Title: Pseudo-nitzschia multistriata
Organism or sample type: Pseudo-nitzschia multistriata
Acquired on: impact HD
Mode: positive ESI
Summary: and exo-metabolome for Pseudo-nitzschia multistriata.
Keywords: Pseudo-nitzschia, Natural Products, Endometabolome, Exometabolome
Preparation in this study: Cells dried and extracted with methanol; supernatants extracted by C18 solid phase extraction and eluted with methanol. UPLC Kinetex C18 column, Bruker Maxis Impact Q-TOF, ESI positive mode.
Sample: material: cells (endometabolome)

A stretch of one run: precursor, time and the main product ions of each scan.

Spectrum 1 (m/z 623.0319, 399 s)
TOP, over 70%: 540.0053 623.0329
HIGH, 30 to 70%: 477.9846
MID, 10 to 30%: 331.9407 393.9621 413.9711 415.9638 455.9835 475.9825 541.0076 558.0173
LOW, up to 10%: 287.9305 290.9104 291.9267 309.9427 351.9475 394.9622 395.9545 457.9810 476.9865 559.0179 602.0224

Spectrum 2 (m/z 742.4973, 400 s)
TOP, over 70%: 194.9808
MID, 10 to 30%: 495.2588 551.3240 607.3878 608.3916 663.4650
LOW, up to 10%: 439.1931 545.4635 546.4556 549.4855 552.3319

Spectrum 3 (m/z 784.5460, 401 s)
TOP, over 70%: 122.0641
HIGH, 30 to 70%: 124.0550 557.4150
MID, 10 to 30%: 123.0679 194.9782 495.2687 551.3229 552.3293 558.4232 607.3889 608.3940
LOW, up to 10%: 118.0885 184.0466 311.2489 325.2259 439.2015 496.2671 555.4002 595.4662 596.4753 663.4424 664.4658

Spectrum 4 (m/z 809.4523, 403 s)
TOP, over 70%: 583.4321
HIGH, 30 to 70%: 584.4301
MID, 10 to 30%: 184.0474 351.2415 806.4219 807.4412 809.4583
LOW, up to 10%: 198.9520 327.1771 347.2062 579.2811 585.4363 805.4269

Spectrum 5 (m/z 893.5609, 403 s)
TOP, over 70%: 539.2374
HIGH, 30 to 70%: 540.2402
MID, 10 to 30%: 893.5689
LOW, up to 10%: 230.1263 541.2182 542.2456 614.2554 615.2564 616.2664 617.2881

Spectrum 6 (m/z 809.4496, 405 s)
TOP, over 70%: 583.4307
HIGH, 30 to 70%: 584.4357
MID, 10 to 30%: 184.0518 585.4421 806.4240 809.4421
LOW, up to 10%: 198.9505 248.9864 285.2299 345.1905 349.2300 353.2539 557.2312 573.2346 579.2820 581.4119 807.4083

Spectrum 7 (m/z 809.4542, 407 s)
TOP, over 70%: 583.4310
HIGH, 30 to 70%: 584.4348
MID, 10 to 30%: 184.0498 807.4249 809.4490
LOW, up to 10%: 176.9592 198.9514 347.2066 351.2482 353.2586 373.2252 451.2248 579.2692 581.4236 582.4326 585.4346 805.4395 806.4334

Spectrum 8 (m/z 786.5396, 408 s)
TOP, over 70%: 122.0650 194.9802
HIGH, 30 to 70%: 124.0560 495.2625 551.3268 557.4108 607.3934 663.4474
MID, 10 to 30%: 496.2668 552.3271 595.4684 608.3949 617.4573
LOW, up to 10%: 123.0122 123.0722 125.0570 127.0931 311.2433 558.4085 559.4509 560.4332 618.4510

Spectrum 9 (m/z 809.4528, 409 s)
TOP, over 70%: 583.4327
HIGH, 30 to 70%: 584.4350
MID, 10 to 30%: 184.0488 353.2540 807.4371 809.4462
LOW, up to 10%: 124.9676 148.0844 197.0561 198.9521 327.1757 345.2018 577.2154 579.2805 581.4218 585.4509 586.4454 805.4155 806.4266

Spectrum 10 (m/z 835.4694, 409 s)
TOP, over 70%: 609.4496
HIGH, 30 to 70%: 610.4570
MID, 10 to 30%: 173.0558 325.2236 399.2410 611.4525 831.4355 832.4320 833.4287 835.4601
LOW, up to 10%: 184.0498 248.9820 264.2696 285.2460 313.2671 325.1932 326.2192 400.2533 625.2660

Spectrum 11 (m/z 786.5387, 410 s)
TOP, over 70%: 122.0653 194.9801
HIGH, 30 to 70%: 124.0558 495.2600 551.3279 559.4316 607.3878
MID, 10 to 30%: 123.0649 311.2461 496.2635 552.3287 557.4183 558.4182 608.3929 617.4532 618.4541 663.4581 664.4549
LOW, up to 10%: 439.1856 595.4783 783.4276 784.4483

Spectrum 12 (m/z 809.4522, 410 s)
TOP, over 70%: 583.4302
HIGH, 30 to 70%: 584.4335
MID, 10 to 30%: 184.0493 806.4182 807.4312 809.4496
LOW, up to 10%: 144.0479 185.0560 198.9527 345.1940 353.2496 431.1823 579.2776 585.4394 805.4182

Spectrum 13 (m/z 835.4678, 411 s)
TOP, over 70%: 609.4485
HIGH, 30 to 70%: 610.4525
MID, 10 to 30%: 173.0524 399.2455 832.4400 835.4637
LOW, up to 10%: 184.0522 230.9758 285.2286 325.1986 325.2264 392.9932 400.2484 551.2449 576.1840 611.4556 625.2614 651.4570 831.4396 833.4386

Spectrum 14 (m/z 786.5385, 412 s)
TOP, over 70%: 122.0646 194.9807
HIGH, 30 to 70%: 124.0549 495.2608 551.3258 559.4327 607.3926
MID, 10 to 30%: 123.0617 496.2619 552.3267 557.4136 560.4354 608.3939 617.4489 618.4513 663.4601 664.4603
LOW, up to 10%: 127.0894 312.2455 325.2199 408.1237 558.4207

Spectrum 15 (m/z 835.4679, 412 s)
TOP, over 70%: 609.4498
HIGH, 30 to 70%: 610.4457
MID, 10 to 30%: 325.2206 399.2423 832.4352 833.4458
LOW, up to 10%: 173.0513 211.0740 248.9856 285.2258 400.2444 831.4412

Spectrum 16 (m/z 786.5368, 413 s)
TOP, over 70%: 124.0551 194.9813
HIGH, 30 to 70%: 122.0642 495.2639 551.3245 559.4304 607.3911
MID, 10 to 30%: 552.3345 557.4150 560.4318 595.4717 608.3951 617.4462 663.4539 664.4595
LOW, up to 10%: 123.0673 127.0920 248.9889 439.1921 496.2682 558.4199 596.4757

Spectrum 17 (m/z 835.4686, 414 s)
TOP, over 70%: 609.4478
HIGH, 30 to 70%: 610.4504
MID, 10 to 30%: 399.2364 833.4431 835.4639
LOW, up to 10%: 166.0688 173.0512 325.2193 400.2541 551.2513 551.3217 611.4580 612.4547 831.4266 832.4339

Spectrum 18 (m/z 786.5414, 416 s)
TOP, over 70%: 124.0548 194.9808 559.4335
HIGH, 30 to 70%: 122.0635 495.2657 551.3248 560.4325 607.3870 617.4564
MID, 10 to 30%: 496.2669 552.3312 557.4128 561.4379 595.4689 608.3922 618.4628 663.4597 664.4549
LOW, up to 10%: 127.0920 248.9849 349.2361 553.3323

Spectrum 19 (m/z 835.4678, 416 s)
TOP, over 70%: 609.4502
HIGH, 30 to 70%: 610.4578
MID, 10 to 30%: 173.0519 611.4486 832.4395 833.4381
LOW, up to 10%: 230.9756 311.2461 325.2143 355.1604 399.2425 400.2530 551.2521 579.2127 607.3994 831.4392 835.4671

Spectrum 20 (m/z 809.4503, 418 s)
TOP, over 70%: 807.4352
HIGH, 30 to 70%: 184.0488 583.4312 584.4380 585.4466
MID, 10 to 30%: 198.9515 351.2442 555.2202 579.2268 809.4492
LOW, up to 10%: 144.0181 195.0756 255.0957 325.2259 571.2222 579.2775 580.2170 586.4656 806.4269

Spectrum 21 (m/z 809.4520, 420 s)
TOP, over 70%: 807.4329
HIGH, 30 to 70%: 184.0487 583.4354 584.4339 585.4504 809.4407
MID, 10 to 30%: 198.9521 555.2259 579.2247 581.4171 586.4510
LOW, up to 10%: 185.0523 230.9791 325.2267 329.0154 349.2267 351.2434 353.2666 585.3909 806.4173

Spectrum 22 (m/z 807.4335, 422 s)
TOP, over 70%: 184.0498 807.4342
HIGH, 30 to 70%: 583.4338 585.4478
MID, 10 to 30%: 555.2217 805.4095
LOW, up to 10%: 109.0679 123.0106 185.0613 288.9789 299.1852 309.2295 311.2474 341.0450 345.1929 577.2045 579.2271 579.2712 584.4362 586.4518 804.5553 805.5474

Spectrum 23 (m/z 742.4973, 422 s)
TOP, over 70%: 194.9796
HIGH, 30 to 70%: 495.2599
MID, 10 to 30%: 80.0106 551.3294 607.3890
LOW, up to 10%: 85.0649 95.0509 109.0682 123.0842 237.0901 349.2234 423.1905 439.2025 496.2683 547.4708 549.4858 550.4908 571.4625 572.4695 663.4469 682.4568 740.4518

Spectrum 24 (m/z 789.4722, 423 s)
TOP, over 70%: 194.9806
HIGH, 30 to 70%: 124.0556
MID, 10 to 30%: 495.2621 551.3259 559.4277 560.4407 607.3911 617.4559 618.4520 663.4556 789.4763
LOW, up to 10%: 123.0603 127.0940 130.1275 176.9701 487.2376 496.2672 552.3239 561.4372 595.4706 597.4812 608.3906

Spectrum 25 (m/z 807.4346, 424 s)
TOP, over 70%: 184.0503 807.4335
HIGH, 30 to 70%: 585.4488
MID, 10 to 30%: 579.2295 583.4292 805.4160
LOW, up to 10%: 123.0144 124.9687 145.0452 230.9773 439.2075 555.2296 557.2067 584.4383 586.4506

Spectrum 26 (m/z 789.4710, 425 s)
TOP, over 70%: 194.9808
HIGH, 30 to 70%: 124.0561
MID, 10 to 30%: 495.2600 551.3286 552.3188 559.4290 560.4363 561.4400 607.3903 617.4563 663.4532 664.4625 789.4727
LOW, up to 10%: 122.0635 123.0698 127.0926 496.2638 595.4664 608.3931 618.4672 619.4589 635.4625

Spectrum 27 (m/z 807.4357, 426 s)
TOP, over 70%: 184.0496 807.4325
HIGH, 30 to 70%: 583.4326 585.4498
MID, 10 to 30%: 555.2207 579.2258 584.4362 805.4215
LOW, up to 10%: 225.0627 269.1232 345.1948 347.1939 349.2221 556.2231 580.2240 586.4440

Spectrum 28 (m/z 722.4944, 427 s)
TOP, over 70%: 495.2614 551.3269 607.3912
HIGH, 30 to 70%: 496.2641 663.4550 685.4367
MID, 10 to 30%: 439.1977 552.3280 608.3940 664.4664 686.4420
LOW, up to 10%: 109.0678 415.2109 440.2023 497.2607 547.4765 549.4878 550.4849 552.5524 553.3372 609.4025 665.4506

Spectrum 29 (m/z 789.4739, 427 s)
TOP, over 70%: 194.9803
HIGH, 30 to 70%: 124.0557
MID, 10 to 30%: 551.3311 560.4383 607.3864 617.4564 618.4529 663.4527 789.4727
LOW, up to 10%: 122.0636 127.0918 176.9666 195.9841 369.1747 495.2615 552.3301 559.4307 595.4791 596.4786 608.4046 664.4651 787.4595

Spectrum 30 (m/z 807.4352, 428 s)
TOP, over 70%: 184.0505
HIGH, 30 to 70%: 585.4453 807.4350
MID, 10 to 30%: 579.2234 583.4341 584.4340 586.4471
LOW, up to 10%: 86.0565 105.0364 144.0268 185.0506 267.1033 329.0180 349.2193 351.2352 423.2260 555.2150 577.2622 580.2270 580.2809 581.2167 805.4218

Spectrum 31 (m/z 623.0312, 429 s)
TOP, over 70%: 540.0031 623.0319
HIGH, 30 to 70%: 477.9858
MID, 10 to 30%: 331.9375 393.9617 413.9674 415.9663 455.9846 475.9893 541.0072 558.0119
LOW, up to 10%: 247.9110 274.9172 289.9309 290.9137 311.9347 329.9470 349.9493 351.9496 395.9570 478.9898 559.0208

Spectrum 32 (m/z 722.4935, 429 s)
TOP, over 70%: 495.2607 551.3274 607.3900
HIGH, 30 to 70%: 496.2639 552.3303 608.3901 663.4499 685.4400
MID, 10 to 30%: 439.2012 664.4586
LOW, up to 10%: 237.2020 307.0952 311.2430 440.2000 497.2662 547.4675 549.4830 550.4893 553.3281 609.4011 665.4638 686.4438

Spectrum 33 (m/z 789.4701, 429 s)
TOP, over 70%: 194.9802
MID, 10 to 30%: 124.0562 495.2630 551.3235 559.4243 607.3918 617.4559 618.4568 789.4730
LOW, up to 10%: 122.0636 127.0929 211.0770 311.2459 496.2684 560.4359 561.4363 596.4857 597.4783 608.3842 663.4467 664.4557 787.4609

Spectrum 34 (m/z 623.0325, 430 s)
TOP, over 70%: 540.0040 623.0309
HIGH, 30 to 70%: 477.9850
MID, 10 to 30%: 393.9610 413.9725 415.9605 455.9767 475.9908 541.0016 558.0146
LOW, up to 10%: 125.9592 287.9308 289.9258 292.9116 331.9398 333.9396 351.9522 353.9469 395.9572 457.9727 541.9977 559.0173

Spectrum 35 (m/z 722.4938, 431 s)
TOP, over 70%: 495.2613 551.3262
HIGH, 30 to 70%: 496.2640 607.3916 663.4552 685.4343
MID, 10 to 30%: 439.1988 552.3305 608.3949 664.4569 686.4435
LOW, up to 10%: 121.0696 283.2429 383.1353 440.1983 547.4737 549.4769 549.5239 550.4919 553.3294 609.4120 665.4565

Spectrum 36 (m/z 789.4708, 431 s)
TOP, over 70%: 194.9804
MID, 10 to 30%: 495.2612 551.3266 559.4301 560.4379 608.3902 617.4529
LOW, up to 10%: 122.0635 124.0562 125.0572 311.2425 496.2679 552.3323 561.4293 595.4677 607.3868 618.4572 619.4655 663.4565 786.4346 787.4445 789.4731

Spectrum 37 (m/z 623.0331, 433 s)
TOP, over 70%: 540.0034 623.0334
HIGH, 30 to 70%: 477.9851
MID, 10 to 30%: 331.9447 351.9496 393.9622 455.9814 475.9926 541.0110 558.0155
LOW, up to 10%: 125.9612 245.9184 267.9260 287.9309 289.9282 311.9328 329.9433 413.9728 415.9651 457.9754 559.0138 621.4227

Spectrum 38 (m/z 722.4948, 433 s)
TOP, over 70%: 495.2621 551.3279 607.3930
HIGH, 30 to 70%: 608.3954 663.4523 685.4377
MID, 10 to 30%: 496.2666 552.3309 664.4609 686.4387
LOW, up to 10%: 161.0592 313.2579 383.1345 439.1974 440.1972 497.2735 548.4781 549.5022 550.4861 551.4901 553.3290 609.3928

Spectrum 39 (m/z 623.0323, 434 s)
TOP, over 70%: 540.0021 623.0317
MID, 10 to 30%: 289.9306 331.9409 393.9646 413.9695 415.9632 455.9846 475.9890 477.9864 558.0130
LOW, up to 10%: 269.9171 290.9118 311.9309 329.9431 351.9525 353.9480 411.9775 478.9716 541.0083 559.0149 560.0159

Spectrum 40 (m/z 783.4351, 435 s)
TOP, over 70%: 783.4329
HIGH, 30 to 70%: 122.0649 555.2160 559.4299
MID, 10 to 30%: 118.0894 123.0699 124.0548 184.0515 551.3254 556.2222 560.4388 607.3882 663.4551 781.4279
LOW, up to 10%: 285.2244 311.2488 325.2202 335.2128 349.2297 495.2628 557.2310 595.4727

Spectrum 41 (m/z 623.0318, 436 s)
TOP, over 70%: 540.0014 623.0334
HIGH, 30 to 70%: 477.9854 558.0176
MID, 10 to 30%: 289.9303 331.9426 393.9639 415.9648 455.9802 475.9923 541.0087
LOW, up to 10%: 245.9185 269.9167 274.9168 291.9203 309.9408 332.9386 333.9350 351.9490 373.9557 413.9687 559.0149

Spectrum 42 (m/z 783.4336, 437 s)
TOP, over 70%: 783.4357
HIGH, 30 to 70%: 122.0646
MID, 10 to 30%: 124.0570 495.2657 551.3281 555.2209 557.4138 559.4325 781.4283
LOW, up to 10%: 123.0677 184.0516 270.9641 329.0162 349.2290 553.2096 556.2234 557.2286 560.4399 595.4738 607.3932 608.3875 663.4419

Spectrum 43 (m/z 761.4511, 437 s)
TOP, over 70%: 535.4302
HIGH, 30 to 70%: 536.4342
MID, 10 to 30%: 184.0512 325.2234 326.2221 551.2451 761.4510
LOW, up to 10%: 102.0923 123.0090 181.0580 194.9763 285.2293 533.2390 537.4448 551.3317 552.2492 607.3896 608.3844 691.4160 759.4622

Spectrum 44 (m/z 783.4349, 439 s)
TOP, over 70%: 783.4308
HIGH, 30 to 70%: 122.0646 555.2179
MID, 10 to 30%: 124.0540 551.3312 559.4297 607.3980 781.4088
LOW, up to 10%: 118.0898 123.0087 123.0673 184.0491 327.1303 349.2221 495.2602 551.2497 552.3263 556.2173 557.4132 560.4337 663.4495 781.5123

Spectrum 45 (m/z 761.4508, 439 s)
TOP, over 70%: 535.4303
MID, 10 to 30%: 184.0496 325.2220 536.4311 537.4449 551.2482 761.4512
LOW, up to 10%: 102.0921 194.9804 198.9506 285.2213 286.2365 326.2377 341.0339 495.2580 533.4172 607.4015 661.4622 759.4424

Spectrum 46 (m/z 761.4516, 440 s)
TOP, over 70%: 535.4306
MID, 10 to 30%: 184.0482 325.2231 536.4331
LOW, up to 10%: 102.0962 169.0231 194.9792 212.9586 248.9848 285.2342 307.2116 367.2335 533.2271 537.4383 551.2533 551.3165 577.4528 607.3856 761.4458

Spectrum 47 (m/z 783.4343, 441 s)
TOP, over 70%: 783.4353
HIGH, 30 to 70%: 122.0649 555.2193
MID, 10 to 30%: 124.0557 551.3272 559.4315 607.3933
LOW, up to 10%: 123.0655 184.0486 273.1630 313.2626 495.2631 496.2580 552.3269 554.2047 556.2234 557.2202 557.4171 560.4329 608.3950 663.4717 781.4217

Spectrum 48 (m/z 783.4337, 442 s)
TOP, over 70%: 783.4343
HIGH, 30 to 70%: 555.2180
MID, 10 to 30%: 122.0656 559.4296
LOW, up to 10%: 123.0686 124.0571 184.0514 194.9826 270.9696 329.0114 349.2247 495.2634 551.3310 552.3334 556.2219 557.4082 560.4351 561.4489 607.3943 608.3951 663.4688 781.4174

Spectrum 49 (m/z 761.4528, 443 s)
TOP, over 70%: 535.4305
HIGH, 30 to 70%: 536.4338
MID, 10 to 30%: 184.0504 325.2238 761.4506
LOW, up to 10%: 139.0428 211.0812 211.1868 285.2285 307.2097 326.2306 339.0221 437.2059 495.4446 537.4539 551.2513 551.3231 578.4314 663.4584 758.5934

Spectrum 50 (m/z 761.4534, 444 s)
TOP, over 70%: 535.4313
HIGH, 30 to 70%: 536.4330
MID, 10 to 30%: 325.2217 551.2457 761.4509
LOW, up to 10%: 102.0946 184.0488 230.9715 232.9716 237.0872 285.2336 326.2283 369.1758 535.7360 537.4402 551.3197 552.2526 553.2344 577.4401 677.4515

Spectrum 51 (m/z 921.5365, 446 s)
TOP, over 70%: 625.2225
HIGH, 30 to 70%: 626.2230 627.2209 643.2304
MID, 10 to 30%: 628.2275 644.2312 903.5222
LOW, up to 10%: 565.1948 583.2049 585.2123 593.1938 595.1893 611.2182 627.1638 629.2239 642.2267 645.2305 646.2270 904.5350 905.5212 906.5259 921.5452

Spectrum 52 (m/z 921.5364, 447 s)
TOP, over 70%: 625.2203
HIGH, 30 to 70%: 626.2227 627.2197 643.2305
MID, 10 to 30%: 593.1978 628.2257 644.2334 645.2343
LOW, up to 10%: 565.1966 583.2123 585.2054 594.1949 595.1973 640.2839 641.2169 642.2283 646.2277 903.5178 904.5332 905.5229 906.5316 921.5421

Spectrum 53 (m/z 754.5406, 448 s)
TOP, over 70%: 184.0495
MID, 10 to 30%: 185.0523 754.5373
LOW, up to 10%: 124.9680 294.1519 381.1765 423.2125 751.5194

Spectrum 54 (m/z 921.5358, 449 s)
TOP, over 70%: 625.2218
HIGH, 30 to 70%: 626.2227 643.2309
MID, 10 to 30%: 627.2205 644.2343 645.2343
LOW, up to 10%: 565.1971 582.2019 583.2036 584.2061 593.1953 594.1996 595.2002 628.2217 629.2283 639.2860 642.2252 646.2318 903.5242 904.5361 905.5268 921.5298

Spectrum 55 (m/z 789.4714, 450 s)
TOP, over 70%: 194.9812
HIGH, 30 to 70%: 561.4482
MID, 10 to 30%: 124.0560 195.9878 439.1979 495.2585 496.2630 551.3287 562.4429 607.3986 617.4489 618.4620 787.4672
LOW, up to 10%: 123.0695 176.9699 325.2279 552.3295 563.4494 595.4817 608.3851 785.4474 786.4611

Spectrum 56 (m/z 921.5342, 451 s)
TOP, over 70%: 625.2218
HIGH, 30 to 70%: 626.2263 627.2209 643.2324
MID, 10 to 30%: 628.2241 644.2327 645.2292
LOW, up to 10%: 537.1984 565.1990 582.2054 583.2087 584.2112 585.2021 593.1956 594.1984 595.1945 624.2089 642.2234 646.2385 903.5250 904.5239 921.5446

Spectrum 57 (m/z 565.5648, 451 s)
TOP, over 70%: 282.2642 310.2963
MID, 10 to 30%: 281.2798 283.2685 299.2916 309.3158 311.3022 327.3253
LOW, up to 10%: 281.1328 284.2756 300.2967 328.3280 565.5665

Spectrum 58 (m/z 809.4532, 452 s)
TOP, over 70%: 809.4471
HIGH, 30 to 70%: 807.4318
MID, 10 to 30%: 184.0504 555.2176 581.2387 585.4512
LOW, up to 10%: 273.1698 353.2557 583.4293 586.4477

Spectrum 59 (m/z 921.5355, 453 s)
TOP, over 70%: 625.2207
HIGH, 30 to 70%: 626.2249 627.2211 643.2322
MID, 10 to 30%: 628.2238 644.2314 645.2297
LOW, up to 10%: 565.1955 567.1978 583.2073 584.2122 585.2004 593.1992 594.1954 595.1960 629.2297 642.2241 646.2357 903.5261 904.5270 905.5281 921.5325

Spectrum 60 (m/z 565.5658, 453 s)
TOP, over 70%: 282.2646 310.2975
MID, 10 to 30%: 281.2809 283.2682 299.2928 309.3116 311.3007 327.3232
LOW, up to 10%: 300.2956 312.3076 328.3259 565.5663

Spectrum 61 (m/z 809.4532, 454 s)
TOP, over 70%: 809.4474
MID, 10 to 30%: 184.0512 555.2247 581.2360 585.4355 807.4452
LOW, up to 10%: 198.9576 372.9830 579.2343

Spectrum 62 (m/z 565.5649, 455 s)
TOP, over 70%: 282.2648 310.2975
MID, 10 to 30%: 281.2812 283.2678 299.2923 309.3151 311.3018 327.3266
LOW, up to 10%: 300.2948 328.3273

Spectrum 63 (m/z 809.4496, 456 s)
TOP, over 70%: 809.4495
MID, 10 to 30%: 184.0505 581.2305 585.4504
LOW, up to 10%: 197.0611 535.4327 555.2100 583.4329 586.4554 807.4324
